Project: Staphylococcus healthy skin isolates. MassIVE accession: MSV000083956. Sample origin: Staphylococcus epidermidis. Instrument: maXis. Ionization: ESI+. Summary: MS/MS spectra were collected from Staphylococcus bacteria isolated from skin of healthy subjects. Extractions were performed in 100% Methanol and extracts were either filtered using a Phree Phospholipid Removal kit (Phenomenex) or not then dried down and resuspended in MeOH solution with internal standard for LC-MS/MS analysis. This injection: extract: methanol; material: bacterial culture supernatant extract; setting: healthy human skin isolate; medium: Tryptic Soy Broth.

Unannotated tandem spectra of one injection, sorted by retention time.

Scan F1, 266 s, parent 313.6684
116.072;79 175.060;14 188.044;29 199.113;17 200.166;30 204.127;15 217.086;16 225.226;18 231.122;14 258.113;18 258.853;17 273.131;100 274.128;21 301.125;15

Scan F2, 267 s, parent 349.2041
102.051;23 134.093;21 164.066;18 167.058;19 183.146;23 196.885;19 203.134;20 229.153;100 230.162;24 231.122;37 259.111;43 290.172;14 308.994;16 328.185;20

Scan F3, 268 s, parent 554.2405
149.082;11 211.140;16 229.151;32 230.112;16 244.131;16 245.117;17 264.111;48 265.108;20 280.144;14 292.067;16 292.105;100 293.114;15 309.178;11 360.193;25

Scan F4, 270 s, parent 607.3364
195.114;25 199.100;23 227.104;69 229.119;28 229.152;29 230.156;41 240.097;25 247.138;41 259.170;60 287.174;24 342.181;59 344.182;100 374.163;29 583.320;48

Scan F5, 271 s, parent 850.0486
86.101;17 166.096;16 199.110;16 216.108;16 223.155;17 230.924;18 296.254;17 316.168;24 326.201;25 342.932;18 502.174;23 581.314;18 807.936;35 808.014;100

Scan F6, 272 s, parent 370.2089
116.070;6 132.101;9 183.151;13 184.153;6 206.056;14 211.146;23 229.094;6 229.152;100 230.152;8 273.134;68 274.139;15 275.137;7 301.129;47 302.140;9

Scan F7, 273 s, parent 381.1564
105.032;100 118.081;23 162.061;21 178.061;19 209.106;24 217.130;18 219.066;19 222.056;22 229.157;28 231.122;48 273.130;25 295.103;22 337.033;22 344.186;28

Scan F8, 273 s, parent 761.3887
229.154;37 236.142;22 247.121;29 344.176;31 360.197;31 389.122;23 395.269;21 529.011;22 551.248;30 758.395;26 758.423;34 759.131;24 759.367;23 761.391;100

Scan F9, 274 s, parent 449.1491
116.072;13 183.151;17 252.984;20 260.991;15 263.123;15 264.113;15 271.046;15 337.025;83 350.176;21 375.374;14 393.082;100 393.129;15 394.078;25 449.150;47

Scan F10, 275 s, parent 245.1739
129.101;22 132.099;29 163.156;29 226.058;10 245.171;100

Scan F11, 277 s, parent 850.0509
214.124;14 223.132;14 244.124;13 247.004;16 339.936;14 344.179;16 431.952;18 470.136;16 489.238;25 543.956;15 550.262;13 675.976;17 807.987;100 850.058;26

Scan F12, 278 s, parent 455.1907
86.099;22 120.069;18 135.091;18 152.099;18 185.058;17 198.099;20 277.213;18 280.147;100 296.096;33 308.136;32 309.100;15 324.094;21 344.181;27 455.195;32

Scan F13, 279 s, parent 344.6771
116.067;100 117.075;46 148.069;23 213.141;30 222.063;26 229.158;27 240.070;32 243.133;26 245.144;23 250.063;30 267.090;23 268.065;21 325.198;22 335.153;45

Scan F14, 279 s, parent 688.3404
183.150;42 211.140;33 229.155;32 240.077;52 250.061;24 326.208;75 327.207;32 335.151;100 336.143;39 363.133;68 460.166;22 460.204;38 573.277;54 688.338;35

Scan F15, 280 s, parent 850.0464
229.154;63 241.069;22 245.116;35 284.829;23 307.976;24 328.979;22 431.949;22 453.238;22 663.318;22 675.836;28 747.391;22 806.429;25 808.003;100 809.007;24

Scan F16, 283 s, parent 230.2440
181.094;5 182.100;7 206.081;3 207.016;2 212.240;7 230.246;100

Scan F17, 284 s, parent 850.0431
199.111;28 244.141;63 319.928;30 342.166;31 346.119;29 382.241;29 400.183;26 409.254;26 656.019;30 787.481;32 807.989;100 808.948;29 808.995;46 850.049;67

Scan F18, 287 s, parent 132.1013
86.098;19 132.103;100

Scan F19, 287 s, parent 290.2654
116.072;26 157.117;5 202.079;16 211.212;20 224.159;24 242.240;32 251.157;8 272.259;26 290.264;100

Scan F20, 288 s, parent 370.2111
115.974;3 132.101;9 160.055;3 183.151;10 206.053;6 211.142;9 229.155;100 230.159;18 231.178;3 273.134;12 275.137;4 290.059;3 301.128;25 304.107;4

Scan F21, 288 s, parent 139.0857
80.948;15 111.062;13 111.090;12 120.042;8 121.077;26 139.089;100

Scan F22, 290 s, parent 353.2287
116.069;17 209.066;20 211.134;21 215.140;19 217.081;21 219.117;16 234.035;17 259.043;19 279.114;14 307.673;13 316.967;13 325.095;28 351.250;15 353.230;100

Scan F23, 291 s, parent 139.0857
95.592;6 139.085;100

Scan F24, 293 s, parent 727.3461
183.153;22 211.147;53 229.155;18 261.070;24 262.140;16 307.088;28 326.207;100 327.209;18 374.159;72 375.158;17 402.155;24 403.165;21 612.292;47 614.313;16

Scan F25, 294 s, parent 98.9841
95.059;23 98.984;100

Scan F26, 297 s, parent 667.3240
167.056;5 185.069;4 195.064;4 229.162;3 230.137;3 264.110;65 265.117;5 292.108;100 292.163;3 293.109;27 294.117;3 314.178;2 357.123;2 412.117;3

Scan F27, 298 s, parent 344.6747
88.078;21 116.038;17 116.071;100 117.063;19 139.085;19 194.101;19 216.006;16 250.062;20 267.090;35 268.078;73 269.070;27 320.156;20 335.105;26 335.152;55

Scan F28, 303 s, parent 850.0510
238.964;21 244.135;18 245.110;16 262.107;21 318.994;16 366.156;18 544.109;25 655.993;20 674.062;17 808.009;100 809.020;27 811.323;18 847.406;18 850.049;30

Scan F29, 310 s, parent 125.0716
84.959;25 125.071;100

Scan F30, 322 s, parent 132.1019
86.095;44 132.103;100

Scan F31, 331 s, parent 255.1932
170.917;8 197.119;8 237.122;8 255.192;100

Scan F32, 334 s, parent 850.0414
120.086;38 182.129;26 228.185;30 245.937;27 246.918;25 248.145;26 359.942;22 537.100;24 651.202;29 676.008;24 807.983;100 808.022;68 808.368;24 808.995;38

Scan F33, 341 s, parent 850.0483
225.097;18 230.108;23 236.953;19 300.140;20 320.924;17 398.694;17 436.906;21 450.980;17 459.716;27 543.956;21 563.970;36 655.988;24 675.889;23 807.997;100

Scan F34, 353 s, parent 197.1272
169.109;6 169.128;15 174.972;6 197.125;100

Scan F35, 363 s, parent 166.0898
84.962;100 125.988;69 151.071;91

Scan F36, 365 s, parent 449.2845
116.074;8 237.953;9 243.115;9 327.176;10 332.232;8 374.099;7 378.254;2 411.022;6 427.113;5 431.067;6 449.289;100

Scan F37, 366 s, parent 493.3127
219.095;100 237.962;53 247.093;27 281.840;87 327.021;55 367.765;73 370.190;32 373.149;53 426.683;63 475.512;25 491.346;50

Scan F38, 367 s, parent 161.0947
98.070;13 161.091;100

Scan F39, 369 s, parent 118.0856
91.055;12 118.086;100

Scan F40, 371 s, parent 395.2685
135.082;17 184.101;17 250.256;16 310.156;14 335.220;10 348.121;13 369.006;21 393.094;15 393.240;25 395.272;100

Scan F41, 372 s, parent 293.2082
82.949;23 203.085;17 235.096;20 277.165;12 291.214;17 291.241;15 293.212;100

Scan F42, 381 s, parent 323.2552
164.922;7 248.975;10 283.140;9 305.246;9 323.253;100

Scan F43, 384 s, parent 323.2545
163.142;12 186.151;9 247.135;6 264.211;2 265.246;6 282.025;8 283.248;9 283.266;7 318.159;13 323.253;100

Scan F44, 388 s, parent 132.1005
86.096;34 132.103;100

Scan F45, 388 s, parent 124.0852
123.090;15 124.060;36 124.085;100

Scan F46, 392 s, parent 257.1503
103.076;77 111.114;100 197.129;87 213.978;40

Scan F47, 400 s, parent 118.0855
117.074;11 118.087;100 118.144;5

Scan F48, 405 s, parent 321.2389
90.023;13 140.948;10 186.889;8 205.120;5 289.880;9 293.289;8 303.218;12 318.104;5 318.854;7 319.155;10 319.212;11 321.237;100

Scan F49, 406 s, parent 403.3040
85.093;32 87.043;32 95.063;24 112.020;26 129.055;68 130.060;19 239.245;34 300.138;25 345.175;22 345.234;17 385.238;33 385.290;100 386.296;40 403.298;100

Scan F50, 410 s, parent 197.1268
111.117;9 169.129;10 172.992;5 197.126;100

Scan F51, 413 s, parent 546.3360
263.016;6 263.047;51 264.045;17 319.111;49 320.116;13 321.242;6 375.171;89 376.173;39 405.190;9 431.234;33 432.230;20 487.294;100 488.302;29 489.309;15

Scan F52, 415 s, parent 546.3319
263.048;44 264.057;19 297.221;15 298.180;18 319.097;32 375.116;16 375.174;100 431.242;27 487.297;87 488.216;21 488.271;19 488.304;33 489.296;19 508.841;14

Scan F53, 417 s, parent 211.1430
183.150;100

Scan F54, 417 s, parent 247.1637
124.086;100 191.069;12 231.127;10

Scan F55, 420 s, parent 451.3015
107.968;8 191.952;8 243.100;6 246.079;7 256.829;5 331.163;5 345.122;5 380.124;7 415.319;4 435.319;5 448.148;6 449.304;13 451.296;100

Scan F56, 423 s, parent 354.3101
97.102;44 195.168;40 202.164;53 230.141;31 247.113;42 281.134;26 313.289;36 331.254;30 331.298;100 332.297;32 352.298;39

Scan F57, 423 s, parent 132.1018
86.098;23 121.970;6 132.104;100

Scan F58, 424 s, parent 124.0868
123.056;12 123.095;9 124.040;8 124.087;100 124.156;3

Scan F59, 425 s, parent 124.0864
123.091;21 123.870;5 124.035;17 124.084;100

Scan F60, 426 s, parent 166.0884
120.078;17 166.092;100

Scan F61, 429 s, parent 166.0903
80.942;12 107.083;20 120.079;54 124.085;26 149.057;23 166.094;100

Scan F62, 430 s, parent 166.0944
120.080;32 124.087;5 166.093;100

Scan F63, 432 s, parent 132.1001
86.082;9 86.096;41 132.104;100

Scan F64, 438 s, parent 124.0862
101.585;11 124.088;100

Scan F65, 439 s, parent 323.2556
117.054;14 138.087;10 193.122;14 219.165;17 265.265;11 299.000;12 321.238;10 323.252;100

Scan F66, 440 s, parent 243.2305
85.099;6 85.119;2 97.065;4 97.100;4 103.075;7 117.087;2 145.124;3 164.150;3 197.123;4 200.841;4 201.933;4 207.214;3 215.056;4 243.228;100

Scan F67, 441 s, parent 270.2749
269.245;12 270.282;100 270.317;13 270.705;4

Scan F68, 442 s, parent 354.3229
95.014;35 121.060;44 123.113;37 265.248;33 310.310;34 313.286;31 319.283;100 329.293;32 331.236;40 331.276;49 331.301;87 333.307;32 352.213;49 352.293;41

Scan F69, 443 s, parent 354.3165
85.064;20 86.035;21 98.108;22 111.085;18 193.166;32 205.188;30 301.287;21 318.330;19 319.289;50 331.283;56 332.312;26 333.302;26 336.324;48 354.318;100

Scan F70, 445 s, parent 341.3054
97.103;100 125.128;48 183.149;39 209.222;65 210.043;36 211.204;37 224.204;51 226.217;40 284.132;47 305.282;63 323.304;38 324.293;47 339.143;27 339.333;46

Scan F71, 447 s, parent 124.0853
107.040;11 115.959;7 124.085;100

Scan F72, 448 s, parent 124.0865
123.073;12 123.961;11 124.037;12 124.088;100

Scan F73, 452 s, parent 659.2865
164.927;22 245.140;15 259.135;10 261.115;13 261.174;13 270.933;15 278.118;14 335.074;13 354.183;17 582.227;15 615.917;17 642.000;10 657.447;14 659.284;100

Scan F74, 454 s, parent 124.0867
123.957;22 124.043;13 124.056;10 124.085;100

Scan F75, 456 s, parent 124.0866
123.088;6 124.039;8 124.087;100 124.324;4

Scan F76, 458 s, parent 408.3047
109.104;42 177.078;58 192.099;54 195.123;33 206.151;54 236.149;26 250.171;100 253.165;30 266.165;26 287.039;39 308.166;34 348.917;38 353.265;39 363.318;29

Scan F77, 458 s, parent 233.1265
149.808;5 233.124;100

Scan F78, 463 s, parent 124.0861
123.088;9 123.967;8 124.086;100 124.224;3

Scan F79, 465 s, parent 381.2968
298.046;11 381.301;100

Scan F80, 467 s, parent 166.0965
75.018;80 120.079;100 125.082;60 142.951;61

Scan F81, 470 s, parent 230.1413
167.052;13 181.095;19 230.139;100

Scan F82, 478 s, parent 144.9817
85.033;13 103.953;13 121.946;24 121.965;100 124.832;4 144.981;86

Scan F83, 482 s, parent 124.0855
123.072;4 123.091;3 123.966;12 124.085;100

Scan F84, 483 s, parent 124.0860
107.046;7 124.086;100

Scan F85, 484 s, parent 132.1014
86.096;27 105.070;8 121.964;16 132.099;100

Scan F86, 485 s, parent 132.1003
76.046;17 86.097;67 121.922;14 121.943;10 121.965;57 132.100;100

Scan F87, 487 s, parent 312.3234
174.111;52 181.044;46 196.872;54 255.118;55 270.260;64 270.284;100 310.190;61 310.302;31

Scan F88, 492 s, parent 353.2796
95.085;78 122.072;46 181.077;55 265.231;36 266.991;63 306.152;50 311.116;66 313.291;100 349.993;33 351.222;74

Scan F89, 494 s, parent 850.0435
247.933;17 279.193;11 315.952;12 348.946;16 399.271;18 411.938;11 431.845;13 461.001;14 804.956;18 807.935;15 807.990;100 809.000;31 847.167;15 848.470;11

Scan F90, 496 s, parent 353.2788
167.080;16 194.065;22 238.055;15 247.055;14 295.286;15 313.296;39 313.990;14 331.255;22 331.297;62 332.309;26 351.153;14 351.174;18 351.219;13 353.275;100

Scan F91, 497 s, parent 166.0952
121.081;14 124.082;13 148.087;21 149.104;13 166.092;100
